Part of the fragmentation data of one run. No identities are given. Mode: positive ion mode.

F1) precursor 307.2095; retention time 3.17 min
93.074 | 16%
101.026 | 24%
103.081 | 16%
116.109 | 100%
123.117 | 19%
140.173 | 17%
142.119 | 26%
145.051 | 68%
159.065 | 34%
200.146 | 18%
202.107 | 34%
231.042 | 16%
245.130 | 16%
245.900 | 16%

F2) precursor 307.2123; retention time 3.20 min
95.089 | 28%
99.051 | 25%
116.107 | 34%
123.113 | 21%
123.128 | 21%
124.115 | 24%
128.102 | 29%
159.070 | 24%
159.113 | 22%
195.091 | 20%
202.104 | 100%
203.117 | 21%
216.128 | 26%
228.123 | 17%

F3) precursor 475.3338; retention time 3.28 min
58.896 | 81%
160.986 | 69%
253.112 | 75%
260.158 | 85%
292.900 | 75%
294.889 | 71%
307.262 | 48%
308.096 | 75%
338.887 | 71%
347.196 | 79%
362.833 | 73%
368.859 | 54%
389.852 | 54%
393.124 | 100%

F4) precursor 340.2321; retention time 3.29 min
91.063 | 40%
98.098 | 67%
107.053 | 53%
117.069 | 42%
117.110 | 34%
128.064 | 100%
143.083 | 52%
157.088 | 33%
199.131 | 34%
200.140 | 47%
202.099 | 33%
202.154 | 59%
218.157 | 78%
248.071 | 33%

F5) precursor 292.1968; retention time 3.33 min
74.952 | 47%
96.977 | 48%
97.956 | 53%
107.051 | 83%
115.056 | 57%
131.022 | 48%
141.122 | 51%
145.062 | 64%
170.000 | 50%
175.074 | 48%
183.086 | 48%
184.140 | 61%
189.095 | 61%
201.087 | 100%

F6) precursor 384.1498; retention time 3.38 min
190.086 | 76%
228.884 | 39%
250.057 | 40%
262.051 | 45%
265.055 | 31%
265.083 | 43%
268.063 | 31%
274.900 | 32%
282.093 | 35%
293.079 | 100%
294.083 | 31%
317.097 | 35%
323.091 | 57%
335.115 | 31%

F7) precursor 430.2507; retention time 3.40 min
68.092 | 20%
86.099 | 19%
99.046 | 32%
101.051 | 17%
108.075 | 16%
115.037 | 42%
123.117 | 17%
155.071 | 17%
159.066 | 99%
160.071 | 18%
208.085 | 16%
216.121 | 100%
242.120 | 28%
290.836 | 18%

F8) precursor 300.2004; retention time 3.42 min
91.021 | 6%
91.053 | 5%
93.074 | 5%
111.105 | 6%
123.117 | 6%
124.994 | 5%
128.912 | 6%
130.071 | 5%
132.079 | 5%
152.144 | 100%
153.149 | 15%
185.119 | 6%
203.040 | 6%
206.112 | 5%

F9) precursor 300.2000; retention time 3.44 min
84.118 | 6%
93.068 | 5%
99.080 | 6%
103.877 | 7%
115.036 | 5%
146.025 | 6%
152.142 | 100%
153.085 | 8%
153.152 | 13%
159.032 | 6%
184.124 | 5%
186.090 | 5%
205.098 | 8%
231.914 | 6%

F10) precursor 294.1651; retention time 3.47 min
142.064 | 16%
143.077 | 17%
144.079 | 17%
148.971 | 17%
153.058 | 23%
167.075 | 18%
169.088 | 27%
170.031 | 24%
170.060 | 17%
170.098 | 100%
171.102 | 16%
182.099 | 17%
184.111 | 57%
216.128 | 17%

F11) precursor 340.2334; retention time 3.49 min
96.084 | 21%
98.097 | 31%
108.052 | 21%
110.094 | 22%
132.084 | 22%
143.087 | 28%
146.092 | 23%
169.101 | 34%
180.972 | 24%
195.071 | 25%
202.159 | 88%
218.154 | 100%
219.161 | 44%
322.209 | 37%

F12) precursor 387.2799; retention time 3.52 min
102.062 | 26%
102.094 | 25%
105.946 | 26%
138.114 | 22%
178.100 | 21%
178.123 | 64%
179.116 | 21%
185.062 | 22%
205.050 | 19%
205.129 | 100%
206.131 | 55%
239.119 | 23%
336.868 | 21%
346.144 | 23%

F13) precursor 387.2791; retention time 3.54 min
124.133 | 10%
152.987 | 9%
168.085 | 15%
178.119 | 35%
195.249 | 14%
205.130 | 100%
206.140 | 10%
215.117 | 10%
230.894 | 9%
253.134 | 11%
253.306 | 9%
253.999 | 9%
282.887 | 9%
325.733 | 9%

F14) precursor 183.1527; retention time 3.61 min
97.973 | 45%
98.129 | 49%
98.961 | 45%
98.986 | 100%
100.941 | 54%
106.895 | 58%
118.976 | 40%
124.994 | 57%
134.944 | 37%
142.074 | 36%
152.984 | 43%
156.976 | 39%

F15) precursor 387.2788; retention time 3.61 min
52.981 | 5%
133.982 | 5%
149.022 | 6%
153.068 | 4%
178.120 | 38%
179.121 | 9%
187.009 | 4%
196.134 | 11%
202.108 | 6%
205.131 | 100%
206.136 | 11%
209.105 | 5%
223.142 | 5%
224.145 | 6%

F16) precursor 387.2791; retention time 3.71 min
63.910 | 4%
123.119 | 3%
124.066 | 3%
174.864 | 3%
178.122 | 30%
179.124 | 11%
186.131 | 3%
196.137 | 5%
200.087 | 4%
205.131 | 100%
206.132 | 15%
223.136 | 7%
269.071 | 3%
367.221 | 3%

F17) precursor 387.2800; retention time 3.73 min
178.119 | 27%
179.125 | 2%
196.135 | 1%
205.131 | 100%
206.136 | 11%
207.138 | 1%
223.139 | 2%

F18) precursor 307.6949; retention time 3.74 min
73.098 | 20%
97.073 | 16%
105.070 | 63%
123.115 | 16%
124.090 | 16%
128.102 | 16%
133.067 | 100%
145.045 | 16%
174.105 | 20%
176.116 | 29%
188.117 | 19%
200.916 | 18%
272.113 | 17%
289.180 | 38%

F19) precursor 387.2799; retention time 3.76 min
79.983 | 4%
123.112 | 3%
149.020 | 5%
176.148 | 4%
177.997 | 4%
178.120 | 24%
179.127 | 4%
180.962 | 4%
199.834 | 4%
205.132 | 100%
206.138 | 19%
228.045 | 4%
233.082 | 4%
365.895 | 4%

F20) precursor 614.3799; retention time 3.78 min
97.079 | 37%
98.078 | 36%
158.015 | 33%
174.102 | 50%
200.104 | 33%
272.145 | 45%
315.212 | 36%
421.239 | 100%
422.236 | 53%
465.285 | 50%
502.790 | 34%
576.295 | 36%
597.362 | 38%
598.381 | 38%

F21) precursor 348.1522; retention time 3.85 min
101.955 | 43%
149.180 | 48%
158.935 | 57%
184.040 | 54%
202.104 | 42%
204.173 | 49%
227.051 | 50%
231.052 | 51%
231.075 | 49%
232.057 | 59%
244.063 | 43%
258.075 | 100%
259.184 | 41%
330.137 | 42%

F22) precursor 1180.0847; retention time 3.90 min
181.080 | 19%
230.734 | 21%
259.058 | 100%
260.059 | 24%
265.171 | 20%
453.168 | 20%
574.572 | 34%
733.302 | 23%
858.636 | 26%
880.734 | 27%
883.808 | 25%
944.994 | 22%
968.523 | 21%
1138.107 | 27%

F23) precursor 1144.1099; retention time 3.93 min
90.976 | 45%
107.968 | 30%
163.893 | 33%
223.093 | 100%
224.101 | 81%
225.109 | 26%
226.098 | 33%
241.105 | 25%
376.861 | 28%
487.806 | 37%
943.973 | 26%
945.992 | 28%
950.798 | 44%
1141.661 | 26%

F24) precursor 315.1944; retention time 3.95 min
91.049 | 40%
153.070 | 58%
167.072 | 65%
167.098 | 43%
170.094 | 41%
176.106 | 47%
180.083 | 40%
181.098 | 43%
192.908 | 45%
193.091 | 44%
206.108 | 49%
208.114 | 100%
210.122 | 49%
211.000 | 40%

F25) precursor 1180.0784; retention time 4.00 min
132.993 | 26%
259.056 | 100%
260.060 | 40%
298.028 | 19%
301.166 | 25%
717.931 | 25%
820.832 | 25%
831.667 | 20%
875.366 | 20%
879.670 | 18%
916.680 | 18%
943.998 | 46%
945.019 | 21%
946.004 | 20%

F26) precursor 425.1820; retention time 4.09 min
111.144 | 17%
119.089 | 20%
119.104 | 16%
137.094 | 51%
140.121 | 17%
158.974 | 19%
168.139 | 100%
169.152 | 16%
299.866 | 18%
323.051 | 18%
354.098 | 53%
355.106 | 18%
356.099 | 56%
357.098 | 18%

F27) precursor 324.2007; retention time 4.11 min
55.005 | 27%
110.991 | 36%
112.113 | 68%
130.123 | 33%
131.097 | 27%
152.063 | 66%
164.807 | 28%
165.068 | 100%
166.071 | 64%
167.086 | 63%
168.086 | 49%
169.070 | 28%
246.910 | 32%
255.165 | 26%

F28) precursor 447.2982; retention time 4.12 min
144.017 | 17%
149.023 | 24%
158.960 | 29%
159.897 | 20%
173.082 | 14%
236.174 | 21%
254.758 | 19%
341.226 | 20%
352.864 | 24%
376.864 | 14%
424.774 | 18%
439.365 | 15%
442.324 | 19%
447.292 | 100%

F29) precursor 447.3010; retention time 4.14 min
101.027 | 78%
176.035 | 78%
191.042 | 69%
210.131 | 78%
240.102 | 67%
254.850 | 79%
260.917 | 66%
264.863 | 66%
274.891 | 90%
290.863 | 83%
311.849 | 86%
321.126 | 69%
325.966 | 69%
361.171 | 100%

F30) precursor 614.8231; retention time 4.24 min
80.967 | 39%
114.106 | 32%
148.072 | 36%
244.959 | 49%
273.957 | 31%
274.963 | 43%
275.980 | 32%
300.986 | 53%
318.961 | 35%
342.994 | 57%
361.005 | 100%
362.014 | 60%
400.881 | 33%
555.803 | 33%

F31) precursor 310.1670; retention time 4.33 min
75.985 | 9%
111.079 | 10%
112.112 | 21%
113.120 | 19%
129.003 | 10%
151.109 | 10%
151.896 | 10%
160.971 | 14%
170.112 | 14%
197.042 | 100%
200.851 | 10%
213.820 | 10%
237.072 | 10%
310.163 | 28%

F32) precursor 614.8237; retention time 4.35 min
148.061 | 29%
163.048 | 14%
216.992 | 15%
221.232 | 17%
238.009 | 14%
249.091 | 14%
274.967 | 64%
275.967 | 31%
300.978 | 38%
336.350 | 16%
342.991 | 16%
361.006 | 100%
362.007 | 27%
427.897 | 15%

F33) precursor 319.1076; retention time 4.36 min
178.068 | 46%
179.082 | 52%
186.927 | 45%
205.138 | 37%
210.050 | 41%
211.041 | 51%
214.040 | 38%
221.042 | 61%
234.052 | 59%
236.063 | 100%
239.072 | 99%
247.017 | 55%
248.012 | 46%
275.033 | 45%

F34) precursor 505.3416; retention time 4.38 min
155.064 | 83%
162.079 | 77%
181.061 | 96%
228.995 | 75%
238.163 | 98%
250.179 | 77%
256.821 | 77%
257.134 | 75%
267.858 | 89%
269.071 | 75%
375.995 | 77%
409.914 | 98%
460.019 | 100%
471.924 | 100%

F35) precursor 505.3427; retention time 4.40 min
156.946 | 6%
167.122 | 7%
178.954 | 5%
187.199 | 7%
228.908 | 5%
313.209 | 7%
317.105 | 7%
322.036 | 5%
402.980 | 5%
444.241 | 5%
475.186 | 5%
492.310 | 6%
497.916 | 7%
505.336 | 100%

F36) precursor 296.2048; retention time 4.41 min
67.921 | 19%
69.061 | 21%
136.131 | 20%
153.071 | 19%
165.069 | 91%
166.077 | 36%
167.088 | 87%
168.086 | 31%
170.931 | 21%
178.075 | 53%
195.084 | 100%
196.083 | 33%
209.096 | 36%
228.138 | 22%

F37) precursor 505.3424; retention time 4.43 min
133.081 | 89%
149.054 | 85%
154.911 | 85%
155.099 | 96%
174.935 | 89%
184.776 | 81%
320.057 | 83%
395.378 | 92%
403.184 | 87%
411.318 | 100%
414.695 | 83%
432.683 | 92%
462.002 | 89%
493.901 | 85%

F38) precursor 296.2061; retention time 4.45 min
48.025 | 15%
83.048 | 15%
117.037 | 17%
152.062 | 31%
153.061 | 18%
165.070 | 54%
166.079 | 47%
167.085 | 100%
168.092 | 29%
177.068 | 18%
178.076 | 89%
179.087 | 17%
195.079 | 40%
200.034 | 15%

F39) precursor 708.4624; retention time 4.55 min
134.991 | 38%
169.101 | 56%
192.133 | 43%
383.119 | 49%
420.283 | 100%
421.292 | 73%
446.831 | 41%
455.922 | 52%
480.303 | 44%
510.141 | 42%
540.061 | 41%
648.437 | 53%
649.442 | 40%
688.838 | 57%

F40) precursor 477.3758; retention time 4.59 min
153.048 | 14%
178.026 | 10%
182.921 | 10%
193.136 | 13%
242.836 | 10%
249.160 | 12%
250.176 | 100%
251.119 | 16%
251.181 | 41%
264.834 | 12%
275.069 | 14%
307.126 | 11%
348.432 | 14%
475.331 | 15%

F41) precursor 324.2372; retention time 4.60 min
60.085 | 46%
99.106 | 40%
101.118 | 38%
102.127 | 38%
106.076 | 36%
145.062 | 40%
152.068 | 33%
165.071 | 33%
167.084 | 100%
178.081 | 43%
195.079 | 59%
237.138 | 33%
243.159 | 39%
263.007 | 40%

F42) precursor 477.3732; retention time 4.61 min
112.148 | 11%
132.881 | 9%
175.998 | 8%
187.129 | 10%
250.179 | 100%
250.218 | 9%
250.913 | 9%
251.118 | 8%
251.180 | 15%
271.027 | 8%
308.051 | 8%
313.948 | 9%
321.997 | 8%
322.151 | 9%

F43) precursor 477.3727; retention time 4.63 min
81.103 | 10%
130.031 | 11%
218.985 | 10%
232.770 | 9%
240.158 | 9%
249.900 | 8%
250.176 | 100%
251.182 | 25%
267.116 | 9%
271.016 | 8%
273.968 | 9%
318.951 | 9%
348.072 | 12%
475.282 | 9%

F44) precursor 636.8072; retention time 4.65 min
105.126 | 29%
109.023 | 27%
165.126 | 33%
250.175 | 100%
392.856 | 36%
395.856 | 33%
407.178 | 33%
427.910 | 27%
446.927 | 43%
455.934 | 33%
474.942 | 34%
550.770 | 36%
550.947 | 27%
568.767 | 44%

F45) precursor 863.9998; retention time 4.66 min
250.176 | 100%
250.217 | 17%
251.184 | 17%
269.283 | 10%
450.093 | 10%
491.916 | 10%
527.512 | 17%
577.314 | 10%
610.748 | 9%
636.791 | 41%
637.341 | 10%
637.808 | 9%
654.819 | 10%
688.786 | 10%

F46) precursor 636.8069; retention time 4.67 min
125.046 | 19%
250.178 | 22%
273.994 | 18%
349.191 | 21%
381.846 | 23%
394.858 | 20%
427.906 | 22%
467.881 | 18%
550.764 | 32%
568.364 | 23%
576.803 | 19%
599.098 | 20%
619.347 | 18%
636.798 | 100%

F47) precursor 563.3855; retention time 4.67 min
196.975 | 88%
244.913 | 66%
314.089 | 76%
320.139 | 100%
388.847 | 84%
415.831 | 81%
432.385 | 79%
468.877 | 66%
490.422 | 76%
547.161 | 84%
557.827 | 67%
559.276 | 98%
560.746 | 76%
561.844 | 72%

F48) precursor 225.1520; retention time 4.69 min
107.049 | 27%
109.101 | 37%
133.101 | 25%
149.091 | 74%
151.075 | 23%
154.067 | 23%
167.073 | 49%
168.079 | 32%
171.103 | 23%
172.998 | 26%
177.090 | 40%
195.104 | 62%
210.123 | 48%
225.150 | 100%

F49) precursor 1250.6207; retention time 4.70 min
283.136 | 14%
329.086 | 12%
331.227 | 13%
449.880 | 16%
461.947 | 12%
465.041 | 15%
603.090 | 13%
636.538 | 11%
636.698 | 22%
636.796 | 100%
637.797 | 23%
638.835 | 19%
802.181 | 13%
898.520 | 13%

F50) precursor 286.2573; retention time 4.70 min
117.065 | 15%
128.060 | 22%
129.069 | 24%
131.086 | 100%
142.079 | 14%
143.088 | 28%
159.113 | 15%
171.119 | 14%
173.134 | 61%
174.133 | 17%
185.132 | 25%
201.125 | 15%
208.111 | 14%
244.091 | 16%

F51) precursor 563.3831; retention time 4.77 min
123.997 | 35%
216.131 | 34%
251.257 | 46%
270.035 | 42%
385.182 | 30%
395.876 | 38%
414.816 | 32%
417.118 | 34%
447.832 | 32%
470.321 | 36%
498.493 | 42%
561.362 | 79%
561.858 | 49%
563.378 | 100%

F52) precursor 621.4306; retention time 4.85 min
214.901 | 73%
226.904 | 100%
250.170 | 75%
266.963 | 79%
332.847 | 75%
365.865 | 81%
380.847 | 71%
413.261 | 67%
447.281 | 75%
448.815 | 60%
451.999 | 73%
548.815 | 71%
560.835 | 81%
578.190 | 87%

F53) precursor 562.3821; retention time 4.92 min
101.119 | 55%
123.124 | 90%
184.878 | 72%
306.220 | 63%
320.146 | 55%
334.152 | 73%
339.992 | 57%
344.365 | 65%
362.246 | 90%
375.221 | 70%
379.117 | 55%
382.998 | 100%
419.267 | 55%
442.881 | 100%

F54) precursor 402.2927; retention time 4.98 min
102.055 | 17%
105.075 | 19%
168.098 | 21%
174.074 | 30%
181.948 | 17%
200.124 | 17%
230.137 | 29%
246.082 | 19%
255.855 | 23%
266.034 | 22%
271.890 | 18%
286.200 | 100%
287.205 | 24%
353.196 | 24%

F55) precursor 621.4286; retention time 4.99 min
128.955 | 20%
224.903 | 25%
250.141 | 23%
255.162 | 20%
331.186 | 20%
339.867 | 25%
383.875 | 27%
432.852 | 25%
449.759 | 21%
488.941 | 21%
535.151 | 22%
590.999 | 25%
619.311 | 21%
621.422 | 100%

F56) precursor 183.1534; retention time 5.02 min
101.951 | 100%
115.965 | 27%
127.980 | 30%
137.967 | 8%
140.058 | 30%
152.031 | 42%

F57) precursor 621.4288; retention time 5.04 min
105.973 | 24%
329.230 | 27%
363.702 | 41%
388.996 | 26%
399.022 | 26%
432.893 | 26%
437.211 | 25%
451.855 | 24%
456.321 | 27%
468.769 | 38%
499.890 | 26%
573.113 | 31%
619.398 | 100%
621.420 | 87%

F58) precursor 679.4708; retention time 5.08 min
291.889 | 75%
347.074 | 61%
370.919 | 68%
392.857 | 75%
394.021 | 78%
408.988 | 100%
437.519 | 56%
447.799 | 64%
466.217 | 64%
522.116 | 58%
624.250 | 80%
645.790 | 70%
653.831 | 63%
661.728 | 63%

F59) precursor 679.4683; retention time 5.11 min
220.933 | 70%
285.219 | 100%
301.125 | 65%
310.915 | 68%
352.841 | 70%
367.023 | 72%
392.841 | 65%
409.060 | 75%
421.103 | 82%
454.020 | 75%
457.802 | 63%
486.234 | 74%
589.868 | 74%
636.145 | 77%

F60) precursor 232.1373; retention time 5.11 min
103.057 | 15%
105.846 | 14%
109.069 | 16%
115.055 | 13%
133.081 | 16%
160.078 | 67%
167.047 | 17%
175.096 | 15%
176.069 | 15%
188.070 | 100%
189.074 | 29%
203.092 | 48%
204.104 | 20%
205.110 | 13%

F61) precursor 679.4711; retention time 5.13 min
115.079 | 82%
314.107 | 85%
386.058 | 68%
433.325 | 80%
439.198 | 70%
456.921 | 75%
497.787 | 65%
520.388 | 100%
577.185 | 77%
578.908 | 68%
612.614 | 95%
675.091 | 65%
677.125 | 68%
677.405 | 80%

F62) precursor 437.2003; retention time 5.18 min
49.021 | 74%
138.998 | 77%
143.032 | 84%
143.091 | 100%
174.104 | 79%
197.965 | 73%
227.066 | 84%
231.033 | 74%
245.240 | 90%
258.143 | 79%
306.134 | 74%
328.050 | 79%
402.913 | 79%
434.226 | 95%

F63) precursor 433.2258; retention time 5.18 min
109.845 | 75%
119.085 | 73%
136.017 | 78%
156.023 | 71%
170.816 | 70%
177.090 | 75%
181.123 | 100%
200.006 | 71%
205.992 | 84%
209.935 | 76%
221.961 | 71%
252.850 | 81%
274.162 | 78%
431.276 | 84%

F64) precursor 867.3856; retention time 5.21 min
301.878 | 5%
301.937 | 6%
305.162 | 4%
416.995 | 4%
418.464 | 5%
437.194 | 6%
453.165 | 100%
453.341 | 5%
453.397 | 5%
454.170 | 32%
455.169 | 18%
456.173 | 6%
486.176 | 4%
561.117 | 6%

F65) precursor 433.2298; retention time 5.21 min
103.964 | 26%
107.084 | 25%
111.052 | 29%
119.084 | 100%
131.020 | 29%
135.080 | 62%
156.040 | 27%
158.965 | 28%
160.045 | 25%
175.143 | 28%
215.085 | 32%
236.079 | 24%
273.148 | 26%
277.172 | 30%

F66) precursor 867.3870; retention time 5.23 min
135.000 | 4%
209.992 | 4%
325.179 | 6%
338.748 | 4%
345.285 | 5%
428.490 | 4%
437.192 | 4%
453.165 | 100%
454.103 | 4%
454.168 | 34%
455.164 | 11%
558.065 | 4%
573.832 | 4%
591.376 | 4%

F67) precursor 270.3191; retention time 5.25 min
95.931 | 52%
116.061 | 57%
145.076 | 53%
156.189 | 51%
158.092 | 48%
158.189 | 100%
159.200 | 59%
165.064 | 49%
169.018 | 51%
173.073 | 43%
184.077 | 51%
185.078 | 52%
196.109 | 54%
198.121 | 46%

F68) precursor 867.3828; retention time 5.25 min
134.991 | 52%
250.166 | 45%
278.217 | 30%
323.255 | 36%
374.938 | 44%
391.153 | 31%
437.181 | 37%
453.164 | 100%
653.876 | 38%
674.077 | 31%
706.214 | 31%
717.978 | 32%
729.721 | 38%
810.220 | 35%

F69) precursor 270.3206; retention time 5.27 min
48.989 | 25%
95.050 | 25%
97.934 | 20%
119.054 | 21%
119.089 | 25%
124.090 | 22%
156.102 | 25%
156.174 | 41%
158.191 | 100%
171.121 | 22%
184.118 | 27%
198.124 | 22%
234.958 | 21%
246.781 | 28%

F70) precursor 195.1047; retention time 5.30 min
91.006 | 15%
95.048 | 30%
96.054 | 13%
106.073 | 14%
118.944 | 13%
121.029 | 100%
122.033 | 14%
139.047 | 20%
139.077 | 17%
149.057 | 15%
150.125 | 15%
156.971 | 16%
164.120 | 16%
174.961 | 15%

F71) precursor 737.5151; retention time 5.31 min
115.002 | 90%
175.064 | 84%
285.041 | 80%
383.013 | 86%
411.899 | 86%
420.139 | 100%
477.483 | 90%
487.837 | 92%
515.794 | 82%
516.865 | 80%
520.478 | 84%
544.208 | 78%
546.732 | 84%
685.265 | 90%

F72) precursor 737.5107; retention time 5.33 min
131.072 | 9%
226.946 | 11%
245.083 | 8%
323.198 | 8%
380.866 | 9%
414.301 | 10%
543.145 | 8%
557.812 | 9%
572.213 | 10%
572.741 | 9%
573.142 | 8%
658.828 | 11%
685.436 | 8%
737.503 | 100%

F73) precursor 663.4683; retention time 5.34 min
147.114 | 40%
158.098 | 34%
251.042 | 38%
253.175 | 32%
268.076 | 36%
288.938 | 35%
292.862 | 32%
383.136 | 73%
384.138 | 37%
437.281 | 32%
439.198 | 100%
481.916 | 32%
495.266 | 67%
497.267 | 40%

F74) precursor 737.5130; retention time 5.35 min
203.020 | 88%
364.818 | 58%
437.182 | 83%
437.212 | 100%
450.004 | 68%
461.707 | 75%
473.841 | 63%
488.026 | 78%
569.925 | 66%
579.137 | 64%
643.127 | 61%
680.106 | 88%
682.870 | 81%
707.755 | 64%

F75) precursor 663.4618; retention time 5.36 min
226.949 | 38%
249.937 | 37%
251.052 | 37%
327.080 | 69%
363.170 | 55%
383.141 | 77%
384.128 | 44%
391.040 | 36%
391.906 | 36%
409.462 | 39%
438.073 | 39%
495.257 | 100%
496.271 | 52%
551.331 | 74%

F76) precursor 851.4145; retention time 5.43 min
241.913 | 22%
256.295 | 26%
268.090 | 23%
283.142 | 25%
303.108 | 21%
437.194 | 100%
438.197 | 45%
489.681 | 21%
490.986 | 29%
498.232 | 21%
512.703 | 25%
617.728 | 22%
810.024 | 22%
811.004 | 23%

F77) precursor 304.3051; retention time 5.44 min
91.055 | 33%
92.057 | 15%
117.074 | 17%
134.070 | 18%
170.099 | 16%
211.076 | 17%
211.938 | 16%
212.238 | 100%
213.240 | 17%
222.008 | 21%
259.158 | 16%
275.158 | 15%
301.865 | 15%
304.304 | 29%

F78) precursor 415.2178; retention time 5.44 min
50.997 | 28%
51.035 | 23%
95.047 | 33%
105.064 | 30%
106.073 | 26%
107.090 | 40%
109.027 | 29%
119.084 | 100%
120.916 | 24%
134.949 | 25%
261.055 | 33%
271.132 | 25%
272.201 | 24%
374.253 | 24%

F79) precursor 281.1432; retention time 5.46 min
94.042 | 27%
105.069 | 62%
107.088 | 28%
123.080 | 28%
132.993 | 21%
133.063 | 100%
142.951 | 22%
153.019 | 22%
156.100 | 28%
175.903 | 27%
199.140 | 21%
210.128 | 19%
241.105 | 21%
246.957 | 24%

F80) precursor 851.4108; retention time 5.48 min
107.961 | 8%
275.099 | 6%
278.015 | 6%
303.125 | 6%
367.847 | 8%
368.871 | 7%
388.988 | 7%
404.040 | 7%
437.192 | 100%
437.254 | 7%
438.191 | 24%
545.886 | 7%
564.834 | 8%
808.003 | 10%

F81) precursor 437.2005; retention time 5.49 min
108.081 | 100%
133.064 | 82%
204.953 | 98%
276.034 | 92%
281.146 | 75%
285.105 | 80%
289.118 | 78%
293.077 | 75%
317.140 | 78%
317.998 | 85%
335.150 | 98%
363.417 | 95%
384.124 | 83%
387.290 | 83%

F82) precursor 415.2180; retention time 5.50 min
105.068 | 41%
110.023 | 21%
113.058 | 27%
119.089 | 24%
133.065 | 100%
153.053 | 24%
168.145 | 28%
235.056 | 22%
291.135 | 23%
317.080 | 23%
317.137 | 22%
335.139 | 26%
344.166 | 27%
349.291 | 29%

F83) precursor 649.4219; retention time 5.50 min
242.179 | 50%
263.056 | 64%
327.675 | 48%
335.142 | 57%
405.032 | 53%
421.250 | 58%
437.190 | 64%
484.178 | 61%
527.261 | 50%
538.111 | 53%
561.372 | 61%
604.429 | 62%
617.317 | 66%
649.413 | 100%

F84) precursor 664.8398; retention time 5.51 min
147.117 | 19%
323.164 | 19%
325.212 | 21%
328.090 | 21%
334.243 | 20%
383.142 | 56%
437.173 | 19%
439.194 | 30%
495.273 | 100%
528.212 | 18%
530.781 | 18%
551.326 | 43%
552.344 | 30%
607.394 | 29%

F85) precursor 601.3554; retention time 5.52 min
113.132 | 23%
153.919 | 26%
186.028 | 21%
189.015 | 25%
312.813 | 21%
320.994 | 20%
323.160 | 100%
324.161 | 26%
337.095 | 20%
353.159 | 21%
427.095 | 23%
503.251 | 24%
517.114 | 26%
581.362 | 23%

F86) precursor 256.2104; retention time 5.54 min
50.941 | 16%
130.069 | 18%
130.940 | 16%
156.082 | 37%
159.915 | 16%
163.076 | 15%
170.092 | 16%
170.954 | 20%
171.104 | 100%
172.104 | 18%
176.029 | 15%
184.115 | 19%
193.989 | 17%
225.124 | 18%

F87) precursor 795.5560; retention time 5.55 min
158.970 | 87%
169.003 | 82%
269.150 | 69%
304.679 | 60%
323.173 | 58%
325.205 | 80%
355.133 | 76%
420.103 | 62%
426.828 | 60%
453.147 | 71%
465.173 | 58%
486.862 | 58%
488.923 | 100%
552.167 | 58%

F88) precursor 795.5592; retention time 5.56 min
135.000 | 89%
240.926 | 83%
380.827 | 100%
391.189 | 85%
406.118 | 68%
408.319 | 85%
588.167 | 67%
648.209 | 61%
657.199 | 85%
703.906 | 76%
713.193 | 63%
746.283 | 91%
761.535 | 87%
791.046 | 94%

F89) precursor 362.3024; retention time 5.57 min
102.091 | 100%
119.022 | 59%
128.109 | 40%
145.048 | 37%
177.135 | 43%
207.947 | 39%
218.902 | 44%
232.129 | 45%
238.907 | 60%
269.241 | 47%
283.259 | 81%
285.915 | 40%
304.311 | 57%
340.320 | 45%

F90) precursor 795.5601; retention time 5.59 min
175.080 | 98%
273.177 | 96%
278.177 | 92%
311.145 | 88%
313.126 | 90%
375.156 | 92%
473.767 | 96%
478.540 | 86%
502.808 | 90%
507.165 | 88%
523.105 | 96%
542.060 | 96%
590.941 | 88%
748.454 | 100%

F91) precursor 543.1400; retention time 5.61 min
195.082 | 34%
221.092 | 34%
231.121 | 33%
239.107 | 55%
277.160 | 38%
291.180 | 33%
303.135 | 76%
319.170 | 44%
380.108 | 46%
382.100 | 37%
395.136 | 100%
396.136 | 57%
397.134 | 62%
507.158 | 47%

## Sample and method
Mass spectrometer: maXis
Run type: standard
Dose: 10 µM
Extract: methanol
Data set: NIH Pharmacologically Active Library
